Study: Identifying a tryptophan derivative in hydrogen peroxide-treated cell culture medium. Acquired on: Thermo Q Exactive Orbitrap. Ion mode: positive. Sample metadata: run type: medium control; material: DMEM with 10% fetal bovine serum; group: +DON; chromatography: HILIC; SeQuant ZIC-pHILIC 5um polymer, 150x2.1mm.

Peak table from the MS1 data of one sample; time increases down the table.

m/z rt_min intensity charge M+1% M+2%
72.064 6.99 4.5e4 - - -
115.059 7.01 1.4e5 - - -
174.076 7.01 1.1e5 - - -
116.062 7.01 1.0e5 - - -
282.217 7.01 8.6e4 1 19 -
265.139 7.01 3.9e4 - - -
146.027 7.03 4.5e4 - - -
150.034 7.03 3.8e4 - - -
164.037 7.05 7.4e4 - - -
153.071 7.05 5.8e4 - - -
228.097 7.05 5.7e4 - - -
159.062 7.05 3.8e4 - - -
132.095 7.08 4.8e5 - - -
112.051 7.08 2.7e5 - - -
95.061 7.08 2.6e5 1 4 -
86.061 7.10 2.2e5 - - -
128.954 7.10 1.6e5 - - -
132.074 7.12 1.9e5 - - -
139.088 7.14 9.6e4 - - -
188.128 7.17 3.1e5 - - -
139.069 7.17 3.8e4 - - -
212.040 7.19 1.3e5 - - -
216.058 7.19 4.1e4 - - -
262.164 7.21 5.5e4 - - -
140.125 7.23 1.0e5 - - -
203.081 7.23 9.6e4 - - -
169.080 7.23 4.0e4 - - -
221.091 7.25 4.1e5 1 12 -
183.087 7.25 2.5e5 - - -
176.065 7.25 2.4e5 - - -
212.038 7.25 1.8e5 - - -
285.216 7.25 7.6e4 - - -
262.110 7.25 7.5e4 - - -
336.158 7.25 4.0e4 - - -
130.086 7.25 4.0e4 - - -
213.093 7.25 3.9e4 - - -
349.186 7.25 3.7e4 - - -
188.128 7.28 4.1e5 1 7 -
144.102 7.28 2.1e5 - - -
154.083 7.28 1.4e5 - - -
252.101 7.28 7.2e4 - - -
266.117 7.28 7.1e4 - - -
342.169 7.28 5.9e4 - - -
400.886 7.28 5.5e4 - - -
439.254 7.28 4.7e4 - - -
328.222 7.28 4.0e4 - - -
88.058 7.30 1.7e5 - - -
183.082 7.30 1.1e5 - - -
132.077 7.30 6.3e4 - - -
102.072 7.30 5.4e4 - - -
432.237 7.30 3.9e4 - - -
176.084 7.30 3.7e4 - - -
212.150 7.32 1.8e5 - - -
165.087 7.32 8.2e4 - - -
285.177 7.32 7.7e4 - - -
86.053 7.32 7.6e4 - - -
146.060 7.32 6.5e4 - - -
157.079 7.32 4.7e4 - - -
213.093 7.32 4.5e4 - - -
86.111 7.34 4.8e5 - - -
92.127 7.34 2.5e5 - - -
136.063 7.34 8.2e4 - - -
131.682 7.34 5.9e4 - - -
132.523 7.34 5.3e4 - - -
408.221 7.34 5.1e4 - - -
131.685 7.34 4.2e4 - - -
231.073 7.37 4.0e5 1 10 -
134.108 7.37 2.4e5 - - -
136.075 7.37 1.7e5 - - -
178.107 7.37 8.0e4 - - -
120.045 7.37 5.3e4 - - -
135.117 7.37 4.6e4 - - -
192.065 7.39 3.9e5 - - -
140.125 7.39 2.1e5 - - -
194.084 7.39 9.4e4 - - -
263.196 7.39 8.6e4 - - -
270.213 7.39 5.8e4 - - -
253.226 7.39 5.7e4 - - -
87.103 7.39 5.0e4 - - -
326.191 7.39 4.1e4 - - -
253.055 7.39 3.8e4 - - -
86.082 7.41 4.7e5 - - -
91.107 7.41 4.7e5 - - -
173.128 7.41 3.2e5 1 8 -
92.094 7.41 2.5e5 - - -
94.066 7.41 2.1e5 - - -
141.123 7.41 2.0e5 - - -
100.076 7.41 9.7e4 - - -
146.060 7.41 5.1e4 - - -
224.113 7.41 4.8e4 - - -
904.776 7.41 3.8e4 - - -
132.184 7.43 2.7e5 3 15 -
132.019 7.43 2.5e5 - - -
318.124 7.43 2.1e5 - - -
180.145 7.43 1.6e5 - - -
139.208 7.43 1.3e5 - - -
139.029 7.43 1.2e5 - - -
350.206 7.43 6.7e4 - - -
370.232 7.43 6.3e4 - - -
236.148 7.43 6.2e4 - - -
273.177 7.43 5.7e4 - - -
288.142 7.43 4.8e4 - - -
628.320 7.43 4.0e4 - - -
240.206 7.45 2.9e5 1 17 -
128.071 7.45 9.1e4 - - -
183.185 7.45 8.8e4 - - -
157.048 7.45 6.8e4 - - -
125.071 7.45 5.8e4 - - -
236.124 7.45 5.3e4 - - -
292.194 7.45 4.1e4 - - -
345.134 7.45 3.8e4 - - -
98.072 7.47 2.8e5 - - -
129.105 7.47 2.6e5 - - -
268.103 7.47 1.5e5 - - -
167.092 7.47 1.4e5 - - -
135.095 7.47 1.4e5 - - -
312.110 7.47 1.3e5 1 17 -
73.077 7.47 1.2e5 - - -
133.133 7.47 1.1e5 - - -
140.081 7.47 1.0e5 - - -
300.120 7.47 8.2e4 - - -
310.258 7.47 8.2e4 - - -
136.087 7.47 5.3e4 - - -
163.097 7.47 5.3e4 - - -
152.081 7.47 4.5e4 - - -
149.023 7.47 4.5e4 - - -
204.175 7.47 4.3e4 - - -
313.089 7.47 4.3e4 - - -
164.981 7.47 4.2e4 - - -
166.097 7.47 4.1e4 - - -
364.268 7.47 3.9e4 - - -
236.072 7.47 3.7e4 - - -
120.066 7.47 3.7e4 - - -
92.127 7.49 1.6e5 - - -
102.067 7.49 1.6e5 - - -
179.030 7.49 5.5e4 - - -
126.077 7.51 3.7e5 - - -
121.072 7.51 1.7e5 - - -
195.098 7.51 1.4e5 - - -
76.076 7.51 1.4e5 - - -
135.095 7.51 1.0e5 - - -
340.106 7.51 9.8e4 - - -
334.092 7.51 5.6e4 - - -
132.073 7.53 2.4e5 - - -
146.081 7.53 7.1e4 - - -
136.064 7.56 4.0e5 - - -
134.063 7.56 3.2e5 - - -
133.060 7.56 1.6e5 - - -
84.045 7.56 6.3e4 - - -
171.076 7.56 4.5e4 - - -
144.065 7.56 3.9e4 - - -
176.093 7.58 5.1e5 - - -
167.092 7.58 3.5e5 - - -
237.086 7.58 3.0e5 1 13 -
162.076 7.58 1.1e5 - - -
89.055 7.58 9.3e4 - - -
559.149 7.58 5.8e4 - - -
198.075 7.58 5.2e4 - - -
264.007 7.58 5.0e4 - - -
204.070 7.58 4.1e4 - - -
137.074 7.60 7.9e4 - - -
269.125 7.60 5.3e4 - - -
164.091 7.60 4.7e4 - - -
175.071 7.60 3.7e4 - - -
107.967 7.62 2.6e5 - - -
135.038 7.62 1.3e5 - - -
152.056 7.62 5.2e4 - - -
131.053 7.62 4.7e4 - - -
130.967 7.62 4.4e4 - - -
376.047 7.62 4.1e4 - - -
307.043 7.64 5.3e5 1 13 6
200.048 7.64 3.2e5 - - -
212.038 7.64 1.6e5 - - -
407.199 7.64 9.1e4 - - -
148.993 7.64 5.2e4 - - -
213.093 7.64 5.0e4 - - -
270.084 7.64 3.7e4 - - -
139.148 7.66 3.2e5 - - -
400.181 7.66 2.9e5 1 19 -
204.055 7.66 2.4e5 - - -
265.063 7.66 1.5e5 - - -
194.084 7.66 1.0e5 - - -
332.095 7.66 9.8e4 - - -
138.043 7.66 5.8e4 - - -
419.224 7.66 3.9e4 - - -
159.027 7.66 3.9e4 - - -
123.941 7.66 3.7e4 - - -
189.086 7.66 3.7e4 - - -
196.110 7.68 5.3e4 - - -
127.073 7.68 4.7e4 - - -
177.077 7.68 4.5e4 - - -
213.123 7.68 3.8e4 - - -
132.184 7.70 4.8e5 - - -
132.019 7.70 4.0e5 - - -
194.103 7.70 3.4e5 - - -
210.078 7.70 2.4e5 - - -
139.208 7.70 2.0e5 - - -
86.140 7.70 1.8e5 - - -
139.029 7.70 1.6e5 - - -
86.053 7.70 1.5e5 - - -
